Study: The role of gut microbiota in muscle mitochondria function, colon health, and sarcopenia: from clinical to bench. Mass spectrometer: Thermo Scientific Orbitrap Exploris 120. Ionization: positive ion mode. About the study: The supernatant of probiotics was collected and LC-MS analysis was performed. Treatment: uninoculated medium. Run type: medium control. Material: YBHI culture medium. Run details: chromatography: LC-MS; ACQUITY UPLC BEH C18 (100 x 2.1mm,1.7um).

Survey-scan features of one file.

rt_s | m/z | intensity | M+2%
226 | 724.3 | 5.1e6 | 9
226 | 748.4 | 6.2e7 | 13
226 | 441.2 | 2.3e7 | -
226 | 526.3 | 1.2e7 | -
226 | 552.2 | 9.7e6 | -
226 | 321.1 | 9.0e6 | -
227 | 258.1 | 2.5e8 | -
227 | 318.2 | 1.1e7 | -
227 | 160.1 | 1.1e7 | -
228 | 280.1 | 2.5e7 | -
228 | 628.3 | 2.3e7 | -
228 | 344.2 | 2.2e7 | -
228 | 601.3 | 8.1e6 | 13
228 | 334.2 | 6.6e6 | -
228 | 515.2 | 5.8e6 | -
228 | 104.1 | 5.2e6 | -
229 | 365.1 | 1.7e7 | -
229 | 641.8 | 1.1e7 | 3
229 | 642.3 | 7.2e6 | -
229 | 1019.5 | 6.1e6 | -
229 | 1019.0 | 5.8e6 | 18
230 | 286.1 | 4.1e7 | -
230 | 360.1 | 2.1e7 | -
230 | 325.1 | 1.1e7 | -
230 | 176.1 | 8.2e6 | -
230 | 347.2 | 8.1e6 | -
230 | 214.1 | 6.4e6 | -
230 | 159.1 | 5.5e6 | -
230 | 189.1 | 4.9e6 | -
230 | 718.4 | 4.6e6 | 10
230 | 578.2 | 2.7e7 | 6
230 | 361.2 | 2.2e7 | -
230 | 746.4 | 1.6e7 | -
230 | 175.1 | 7.8e6 | -
231 | 148.1 | 1.5e8 | 1
231 | 229.1 | 5.2e7 | -
231 | 216.1 | 9.4e6 | -
232 | 130.0 | 3.7e7 | -
232 | 84.0 | 1.3e7 | -
232 | 102.1 | 1.1e7 | -
